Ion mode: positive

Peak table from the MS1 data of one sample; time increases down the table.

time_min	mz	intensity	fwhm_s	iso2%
4.45	455.029	7.2e1	4	-
4.45	402.125	6.2e1	4	-
4.46	421.019	9.9e1	3	-
4.46	536.000	8.2e1	4	-
4.46	423.063	8.2e1	4	-
4.46	205.044	7.7e1	3	-
4.46	422.018	5.3e1	3	-
4.46	535.003	5.1e1	5	-
4.46	877.196	4.4e1	4	-
4.46	453.038	3.8e1	4	-
4.46	401.121	3.8e1	4	-
4.46	269.058	3.5e1	4	-
4.46	532.999	3.5e1	4	-
4.46	206.052	8.4e1	5	-
4.46	118.033	6.6e1	3	-
4.46	401.113	5.0e1	5	-
4.46	479.081	4.7e1	4	-
4.46	193.127	3.5e1	3	-
4.47	206.053	7.8e1	4	-
4.48	412.215	7.9e1	3	-
4.50	207.143	3.1e1	2	-
4.52	291.099	4.1e1	3	-
4.53	564.355	3.1e1	3	-
4.55	826.307	9.5e1	3	-
4.55	165.129	6.8e1	4	-
4.55	411.156	4.5e1	3	-
4.55	797.349	3.4e1	4	-
4.55	183.137	3.4e1	3	-
4.56	189.129	6.7e1	2	-
4.57	149.097	3.3e1	3	-
4.60	632.089	9.6e1	4	-
4.60	674.117	6.0e1	4	-
4.60	569.091	4.2e1	4	-
4.60	582.194	3.6e1	4	-
4.60	675.134	3.2e1	3	-
4.61	528.061	9.4e1	4	24
4.66	186.958	7.5e1	39	-
4.66	538.219	4.2e1	3	-
4.67	311.126	4.7e1	5	-
4.68	219.100	8.1e1	4	-
4.68	111.986	3.6e1	11	-
4.68	540.240	3.6e1	5	-
4.70	783.318	4.6e1	4	-
4.70	460.124	3.5e1	5	-
4.72	130.968	1.0e2	62	-
4.72	102.013	4.5e1	10	-
4.73	374.144	6.6e1	4	-
4.73	410.030	3.5e1	4	-
4.73	112.016	3.2e1	13	-
4.78	225.081	5.8e1	4	-
4.79	558.284	1.0e2	7	-
4.79	464.212	9.8e1	4	-
4.79	419.154	8.2e1	3	-
4.79	137.059	5.9e1	4	-
4.79	237.037	5.5e1	3	-
4.79	509.052	5.3e1	5	-
4.79	325.107	4.6e1	4	-
4.79	179.069	4.4e1	4	-
4.79	454.055	1.0e2	4	-
4.79	147.045	6.8e1	4	-
4.79	289.051	5.3e1	4	-
4.79	475.071	3.2e1	3	-
4.80	328.023	5.0e1	4	-
4.80	355.115	4.2e1	4	-
4.83	111.983	3.6e1	6	-
4.88	426.163	7.5e1	3	-
4.88	412.009	7.0e1	3	-
4.88	351.015	6.9e1	4	-
4.88	650.125	4.2e1	5	-
4.88	600.059	3.2e1	4	-
4.89	1059.156	9.9e1	4	-
4.89	987.205	8.5e1	3	-
4.89	342.092	7.2e1	6	-
4.89	1143.213	5.5e1	3	-
4.89	803.146	4.6e1	4	-
4.89	1386.321	4.5e1	4	-
4.89	331.116	4.1e1	3	-
4.89	634.110	3.9e1	4	-
4.89	696.170	3.8e1	3	-
4.89	1070.176	3.8e1	2	-
4.89	1089.158	3.2e1	5	-
4.90	633.115	1.1e2	4	-
4.90	1414.258	9.0e1	3	-
4.90	700.157	8.2e1	3	-
4.90	733.088	7.3e1	8	-
4.90	720.118	6.9e1	5	-
4.90	601.073	6.5e1	5	-
4.90	739.084	5.8e1	8	-
4.90	503.117	5.5e1	6	-
4.90	1413.246	5.2e1	3	-
4.90	531.117	4.9e1	4	-
4.90	1019.233	4.2e1	4	-
4.90	1043.237	4.1e1	4	-
4.90	663.115	4.1e1	4	-
4.90	547.143	4.1e1	3	-
4.90	499.078	3.7e1	5	-
4.90	1080.153	3.7e1	4	-
4.90	1061.170	3.6e1	4	-
4.90	1048.187	3.4e1	3	-
4.90	1044.219	3.0e1	4	-
4.90	517.134	1.2e2	5	-
4.90	1073.173	1.0e2	4	-
4.90	1385.294	9.8e1	3	33
4.90	363.071	9.5e1	4	-
4.90	706.135	9.4e1	3	-
4.90	355.069	6.1e1	3	-
4.90	440.010	4.7e1	5	-
4.90	437.038	3.8e1	4	-
4.90	356.074	3.6e1	4	-
4.90	1081.172	3.2e1	4	-
4.91	394.016	9.4e1	4	-
4.91	383.110	8.1e1	9	-
4.91	619.082	7.3e1	2	-
4.91	438.032	3.3e1	10	-
4.92	469.181	9.6e1	4	-
4.92	229.977	7.5e1	8	-
4.92	335.158	3.8e1	6	-
4.93	365.172	7.2e1	2	-
4.93	251.185	4.5e1	8	-
4.95	186.957	5.7e1	6	-
4.96	703.140	7.3e1	2	-
4.96	437.024	7.3e1	5	-
4.96	513.089	5.7e1	3	-
4.97	393.997	8.9e1	6	-
4.97	372.131	6.5e1	5	-
4.97	732.093	4.1e1	8	-
4.97	730.092	3.9e1	5	-
4.98	339.072	1.1e2	9	-
4.98	207.420	3.7e1	5	-
4.98	380.054	3.2e1	4	-
4.99	680.156	3.2e1	3	-
5.02	111.987	3.7e1	6	-
5.07	182.192	8.3e1	5	-
5.08	102.013	4.2e1	12	-
5.11	335.060	7.5e1	4	-
5.12	102.015	5.0e1	9	-
5.12	154.992	4.6e1	14	-
5.12	612.113	4.3e1	5	-
5.12	541.193	3.4e1	2	-
5.12	317.051	3.1e1	4	-
5.13	182.082	4.1e1	4	-
5.13	613.119	3.3e1	4	-
5.16	191.144	4.3e1	5	-
5.21	400.148	3.6e1	3	-
5.21	209.154	3.3e1	9	-
5.22	188.111	4.1e1	4	-
5.23	238.095	3.1e1	6	-
5.32	102.016	4.2e1	8	-
5.34	839.335	5.7e1	2	-
5.35	182.974	3.4e1	4	-
5.37	839.342	5.9e1	3	-
5.39	141.960	8.3e1	51	-
5.39	541.191	4.6e1	3	-
5.40	440.082	3.8e1	6	-
5.41	440.075	4.2e1	5	-
5.43	576.190	6.0e1	3	-
5.43	207.065	3.3e1	14	-
5.47	111.983	4.2e1	35	-
5.59	457.205	5.5e1	4	-
5.62	182.976	3.7e1	4	-
5.71	202.127	1.2e2	6	-
5.71	154.990	5.1e1	38	-
5.72	207.062	3.4e1	5	-
5.72	207.160	3.4e1	6	-
5.74	457.206	5.2e1	10	-
5.76	111.986	4.6e1	13	-
5.76	309.228	4.5e1	6	-
5.78	809.334	4.8e1	7	-
5.82	439.192	3.1e1	7	-
5.83	616.315	3.3e1	6	-
5.84	154.994	4.0e1	9	-
5.89	452.089	8.1e1	3	-
5.89	875.290	6.2e1	5	-
5.89	453.072	3.7e1	4	-
5.90	422.128	9.2e1	7	16
5.90	837.357	5.7e1	8	-
5.90	516.074	4.4e1	6	-
5.90	502.080	4.2e1	6	-
5.91	252.110	1.0e2	9	-
5.91	218.104	8.7e1	8	-
5.91	434.077	6.6e1	5	-
5.91	454.086	3.1e1	6	-
5.92	111.982	4.1e1	5	-
5.92	531.042	3.9e1	5	-
5.93	102.014	4.9e1	42	-
5.94	414.164	8.5e1	5	-
5.94	467.077	3.1e1	6	-
5.96	154.987	4.8e1	4	-
6.04	182.977	4.0e1	5	-
6.04	369.112	3.5e1	5	-
6.05	369.120	3.4e1	6	-
6.12	544.210	3.5e1	3	-
6.14	182.982	3.1e1	3	-
6.16	544.222	3.1e1	4	-
6.16	111.985	3.7e1	8	-
6.16	535.184	3.3e1	8	-
6.18	823.337	3.8e1	5	-
6.18	535.175	3.5e1	6	-
6.18	517.170	3.1e1	8	-
6.23	111.982	4.3e1	8	-
6.27	182.977	4.5e1	4	-
6.32	154.992	4.8e1	5	-
6.33	596.122	6.3e1	7	-
6.34	191.144	5.5e1	8	-
6.34	567.166	3.2e1	8	-
6.35	525.197	1.1e2	9	-
6.36	597.125	4.3e1	6	-
6.38	102.013	4.5e1	3	-
6.40	169.980	3.1e1	20	-
6.47	369.120	4.6e1	6	-
6.54	182.972	3.5e1	5	-
6.55	102.015	6.2e1	42	-
6.55	369.118	3.6e1	3	-
6.61	154.988	5.5e1	21	-
6.70	111.984	4.7e1	24	-
6.84	143.040	3.0e1	6	-
6.89	169.979	3.3e1	12	-
6.89	115.966	3.1e1	33	-
6.93	141.961	8.3e1	93	-
7.03	171.997	3.2e1	5	-
7.04	169.980	3.4e1	4	-
7.04	143.042	3.2e1	15	-
7.10	171.993	3.3e1	7	-
7.11	159.966	3.9e1	11	-
7.15	188.202	5.9e1	14	-
7.17	186.958	1.1e2	151	-
7.18	112.968	3.4e1	8	-
7.20	111.986	4.4e1	7	-
7.22	182.984	3.5e1	4	-
7.25	169.978	3.1e1	13	-
7.29	149.955	3.3e1	9	-
7.33	171.995	3.5e1	25	-
7.35	111.983	4.7e1	47	-
7.36	128.952	1.0e2	338	-
7.37	154.990	5.9e1	22	-
7.41	143.041	3.1e1	9	-
7.44	159.966	3.5e1	14	-
7.46	171.992	3.2e1	12	-
7.48	169.980	3.9e1	11	-
7.48	102.014	5.1e1	38	-
7.62	149.955	3.1e1	33	-
7.64	169.978	3.5e1	20	-
7.69	130.009	7.9e1	318	-
7.74	115.967	3.5e1	20	-
7.75	169.981	3.1e1	5	-
7.87	169.982	3.4e1	3	-
7.92	182.978	4.5e1	5	-
7.92	159.965	3.6e1	8	-
7.97	169.982	3.3e1	7	-
7.98	482.221	7.7e1	12	-
7.98	102.012	3.4e1	3	-
8.00	518.111	4.6e1	11	-
8.00	519.109	3.3e1	5	-
8.01	115.966	3.2e1	11	-
8.02	158.004	1.2e2	209	-
8.02	102.016	5.0e1	5	-
8.04	139.989	3.3e1	56	-
8.09	159.968	3.3e1	19	-
8.10	102.013	3.5e1	7	-
8.15	111.984	4.8e1	38	-
8.20	169.978	3.8e1	13	-
8.22	228.194	4.9e1	4	-
8.25	141.961	8.6e1	42	-
8.28	102.013	4.1e1	7	-
8.30	115.966	3.2e1	29	-
8.35	141.963	7.9e1	7	-
8.37	184.980	3.1e1	4	-
8.39	169.981	3.6e1	8	-
8.41	139.989	3.4e1	23	-
8.49	154.990	5.4e1	19	-
8.52	169.981	3.2e1	6	-
8.55	141.962	8.5e1	13	-
8.56	171.995	3.3e1	8	-
8.62	149.955	3.6e1	45	-
8.63	186.958	1.1e2	152	-
8.63	111.984	4.7e1	11	-
8.70	102.016	4.3e1	9	-
8.71	141.960	6.8e1	39	-
8.71	169.979	3.5e1	8	-
8.72	154.989	5.5e1	10	-
8.75	115.966	3.5e1	42	-
8.76	110.018	6.3e1	418	-
8.79	149.955	3.1e1	14	-
8.86	182.977	4.3e1	5	-
8.91	267.124	1.1e2	20	-
8.91	474.249	9.1e1	19	-
8.91	419.227	7.8e1	8	-
8.91	466.224	7.3e1	15	-
8.92	486.095	8.3e1	9	-
8.92	466.221	7.9e1	5	-
8.92	488.266	3.8e1	8	-
8.93	102.013	4.5e1	21	-
8.94	281.104	5.5e1	13	-
8.94	369.173	4.9e1	7	-
8.95	432.238	1.1e2	19	10
8.95	409.165	7.0e1	18	-
8.95	425.140	5.5e1	15	-
8.95	169.980	3.8e1	20	-
8.96	281.099	5.6e1	7	-
8.96	182.980	4.1e1	6	-
8.97	487.107	3.3e1	4	-
8.98	486.101	6.3e1	5	-
9.01	149.954	3.8e1	15	-
9.02	111.985	4.8e1	28	-
9.06	171.995	3.1e1	3	-
9.07	405.208	4.2e1	8	-
9.07	159.966	3.1e1	29	-
9.09	184.983	3.1e1	5	-
9.12	369.176	4.3e1	5	-
9.14	169.979	3.3e1	33	-
9.15	182.977	4.2e1	7	-
9.18	102.013	3.2e1	6	-
9.23	389.184	5.1e1	5	-
9.24	149.956	3.2e1	9	-
9.27	242.285	3.4e1	3	-
9.28	182.985	3.8e1	6	-
9.30	154.989	5.4e1	11	-
9.30	139.988	4.5e1	76	-
9.30	389.191	4.2e1	6	-
9.30	102.014	4.1e1	17	-
9.32	474.247	6.8e1	10	-
9.33	466.221	3.5e1	11	-
9.34	158.003	1.1e2	225	-
9.35	141.960	6.2e1	5	-
9.37	242.283	3.2e1	6	-
9.38	432.236	7.4e1	13	-
9.39	139.987	3.5e1	4	-
9.40	409.163	5.5e1	8	-
9.40	389.184	4.3e1	6	-
9.49	111.984	4.2e1	38	-
9.49	159.965	3.4e1	3	-
9.57	111.987	3.4e1	7	-
9.60	154.990	4.6e1	17	-
9.67	149.954	4.4e1	44	-
9.67	141.959	6.7e1	9	-
9.68	154.992	4.8e1	3	-
9.71	169.978	3.5e1	24	-
9.72	171.991	3.5e1	11	-
9.73	184.983	3.3e1	8	-
9.89	184.987	3.3e1	15	-
9.92	184.982	3.2e1	4	-
9.94	154.986	4.5e1	4	-
9.99	297.239	3.1e1	6	-
10.00	154.990	4.7e1	27	-
10.00	337.240	4.5e1	6	-
10.00	347.296	3.1e1	7	-
10.01	337.233	4.7e1	11	-
10.01	184.987	3.4e1	7	-
10.02	297.242	3.7e1	8	-
10.04	346.294	1.0e2	14	-
10.04	141.961	7.7e1	43	-
10.05	102.014	3.9e1	28	-
10.05	135.117	6.2e1	22	-
10.06	191.180	6.0e1	19	-
10.09	111.983	3.6e1	22	-
10.11	390.319	4.9e1	12	-
10.11	376.302	3.2e1	9	-
10.14	186.958	9.4e1	21	-
10.17	346.295	9.8e1	17	-
10.17	337.233	3.9e1	3	-
10.24	191.179	4.6e1	19	-
10.27	139.987	4.1e1	9	-
10.31	390.319	4.2e1	13	-
10.33	354.285	5.9e1	12	-
10.37	139.990	3.9e1	5	-
10.37	135.118	3.7e1	13	-
10.40	184.985	3.6e1	4	-
10.41	346.298	7.5e1	5	-
10.41	111.985	3.2e1	5	-
10.43	141.963	6.0e1	6	-
10.43	149.954	4.9e1	30	-
10.46	139.989	4.6e1	9	-
10.46	184.988	3.1e1	4	-
10.49	139.984	3.9e1	5	-
10.50	154.992	5.4e1	23	-
10.51	337.237	3.5e1	11	-
10.54	354.284	6.1e1	13	-
10.56	390.319	3.8e1	10	-
10.65	141.963	6.3e1	9	-
10.67	186.959	9.2e1	37	-
10.74	139.990	4.6e1	16	-
10.77	184.987	3.7e1	4	-
10.82	149.955	4.4e1	11	-
10.85	354.286	6.6e1	13	-
10.86	154.988	4.3e1	5	-
10.92	130.009	7.7e1	89	-
10.92	101.073	3.2e1	7	-
10.93	128.952	6.3e1	14	-
10.95	154.986	4.8e1	5	-
10.96	154.990	4.2e1	4	-
10.98	102.508	4.1e1	55	-
10.98	200.200	3.4e1	6	-
11.01	154.992	3.9e1	5	-
11.04	169.980	3.1e1	5	-
11.05	182.976	4.4e1	4	-
11.09	186.960	8.4e1	9	-
11.12	128.953	5.3e1	55	-
11.14	200.202	3.4e1	5	-
11.16	115.965	3.4e1	18	-
11.20	149.953	5.8e1	24	-
